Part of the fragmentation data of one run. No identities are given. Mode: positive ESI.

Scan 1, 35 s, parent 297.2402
297.239 100
180.893 49
256.863 15
80.947 15
82.944 14
238.851 4
274.875 4
164.921 3
239.015 2
238.994 2
133.170 1
269.119 1
246.093 1
265.083 1
213.090 1
265.252 1
247.240 1
256.069 1
219.789 1
177.054 1
87.018 1
76.877 1
137.059 1
159.162 1
125.877 1
99.938 1
84.019 1

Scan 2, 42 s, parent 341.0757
261.117 100
341.074 32
217.091 2

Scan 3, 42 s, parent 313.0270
313.026 100
233.069 57
251.080 51
207.053 7
231.053 3
163.027 2
181.038 2
274.096 1

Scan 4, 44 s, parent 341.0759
261.118 100
341.074 33
217.091 2

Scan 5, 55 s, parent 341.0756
261.118 100
341.074 32
217.092 2

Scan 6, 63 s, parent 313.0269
313.026 100
233.069 58
251.080 46
207.053 7
231.053 3
163.027 2
169.133 2
181.038 2
274.095 1

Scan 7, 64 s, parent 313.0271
313.026 100
233.069 75
251.080 36
207.054 8
234.073 6
231.054 4
163.028 3
252.083 3
181.038 2

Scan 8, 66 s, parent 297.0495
217.092 100
297.048 65
235.102 12
218.093 5
191.076 4
122.071 2

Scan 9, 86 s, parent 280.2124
280.212 100
204.159 35
262.201 14
134.096 3
205.163 3
186.149 2
128.107 2
263.204 1
146.117 1
160.133 1

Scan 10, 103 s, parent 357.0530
277.095 100
357.052 92
278.099 10
233.069 7
251.080 4
207.054 3
295.106 2

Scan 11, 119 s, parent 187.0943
187.094 100
145.133 32
128.106 18
86.096 8
169.133 1

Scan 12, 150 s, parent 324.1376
324.141 100
307.109 76
190.143 54
175.086 45
174.058 41
106.065 38
279.115 32
160.042 26
189.068 26
151.086 22
248.185 21
191.084 19
261.105 16
147.091 15
308.113 10
262.088 9
279.169 9
130.068 9
306.131 8
134.060 8
289.099 7
265.118 7
278.132 6
121.028 6
128.052 6
306.228 5
148.075 5
116.070 5

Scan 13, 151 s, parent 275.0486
275.048 100
257.140 1

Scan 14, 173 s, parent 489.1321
489.130 100
409.174 36
410.177 6
365.147 3
277.095 2
321.121 1
233.069 1
251.080 1

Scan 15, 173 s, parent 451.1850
433.159 100
433.121 89
84.080 81
116.070 81
330.092 79
89.059 58
419.143 56
120.080 47
275.181 46
339.202 37
150.128 37
415.110 36
319.125 32
352.797 32
79.879 32
276.948 32
368.059 32
130.086 31
53.922 31
277.153 30
114.090 30
223.976 29
175.138 29
67.041 29

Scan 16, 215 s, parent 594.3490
152.143 100
135.116 27
153.146 17
136.120 4

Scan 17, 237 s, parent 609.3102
609.307 100
214.882 1

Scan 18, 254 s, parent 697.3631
697.359 100

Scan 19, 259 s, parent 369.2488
65.070 100
365.790 99
342.235 97
122.861 96
116.940 95
146.875 91
63.091 90
195.001 90
351.192 89
97.907 89

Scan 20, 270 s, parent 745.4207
745.416 100

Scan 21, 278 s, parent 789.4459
789.442 100
789.565 4
789.623 4

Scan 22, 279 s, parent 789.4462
789.439 100
421.208 2

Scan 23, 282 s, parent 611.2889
611.282 100
553.282 7
214.215 6
554.284 3
123.116 1
179.179 1

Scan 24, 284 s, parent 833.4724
833.468 100
833.601 4
833.665 4

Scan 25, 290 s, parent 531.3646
531.362 100
352.235 45
337.211 19
355.258 18
455.311 14
263.175 13
353.238 6
250.166 4
429.292 3
235.155 3
276.182 3
279.204 2
252.182 2
379.255 2
174.114 2
146.095 2
339.227 1
499.990 1

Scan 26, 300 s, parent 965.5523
965.548 100
965.713 5
965.794 4

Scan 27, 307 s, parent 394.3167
394.316 100
86.096 79
383.999 31
348.163 6
144.139 6
213.981 6
353.339 5
52.056 5
340.099 5

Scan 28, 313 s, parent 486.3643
85.028 100
361.176 86
156.076 70
361.138 44
352.175 35
345.180 30
331.164 29

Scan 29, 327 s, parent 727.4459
727.443 100
479.252 1

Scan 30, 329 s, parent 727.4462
727.443 100

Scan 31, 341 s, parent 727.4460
727.442 100

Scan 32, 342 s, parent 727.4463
727.443 100
727.603 3

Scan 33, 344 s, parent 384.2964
366.169 100
366.134 73
366.096 56

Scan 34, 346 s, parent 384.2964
366.133 100
366.204 81
205.121 77
85.028 71
366.170 56
259.143 53
338.141 53
102.127 52
170.037 52
324.122 51
63.887 49
160.933 49
117.055 47
322.139 45
339.050 44
150.903 44
100.858 43
279.917 42
116.887 41
108.904 39

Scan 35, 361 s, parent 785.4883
785.484 100
537.290 1
357.179 1

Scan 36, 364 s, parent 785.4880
785.484 100

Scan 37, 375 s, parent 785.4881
785.485 100
357.179 1

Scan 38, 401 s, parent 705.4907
705.487 100
352.234 53
410.276 45
263.175 35
468.318 35
513.352 26
395.253 24
571.393 19
337.213 18
321.216 17
526.360 15
379.258 14
453.293 13
413.299 13
629.433 11
471.341 8
455.311 8
355.258 8
180.101 8
279.206 7
276.183 7
511.334 7
529.386 6
174.115 5
146.096 5
203.154 5
250.167 5
248.151 4

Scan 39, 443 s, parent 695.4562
695.453 100

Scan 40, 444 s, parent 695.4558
695.453 100

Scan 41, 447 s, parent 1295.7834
1295.778 100
609.343 60
667.384 52
1293.768 46
668.389 44
610.347 38
551.301 38
725.425 29
726.429 27
649.375 23
552.305 19
669.393 17
650.377 17
591.333 16
708.420 16
727.435 14
592.337 14
707.421 13
611.348 12
784.475 12
493.258 9
533.285 9
766.453 9
765.452 7
783.454 7
709.417 7
651.378 7
553.306 6

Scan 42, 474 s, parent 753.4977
753.493 100

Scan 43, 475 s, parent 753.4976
753.495 100

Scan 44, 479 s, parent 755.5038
755.500 100
753.494 59

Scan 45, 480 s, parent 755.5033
755.500 100
753.494 55

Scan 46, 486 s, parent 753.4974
753.494 100
753.663 3
753.615 3

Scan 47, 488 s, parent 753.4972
753.494 100
753.662 3

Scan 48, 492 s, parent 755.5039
755.500 100
753.495 25

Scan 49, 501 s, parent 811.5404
811.536 100
811.667 3
811.724 3

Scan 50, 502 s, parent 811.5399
811.537 100
811.725 3

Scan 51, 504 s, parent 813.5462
811.536 100
813.542 80
811.666 4
811.724 4

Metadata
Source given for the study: environmental samples
Instrument: LTQ Orbitrap Elite
Material: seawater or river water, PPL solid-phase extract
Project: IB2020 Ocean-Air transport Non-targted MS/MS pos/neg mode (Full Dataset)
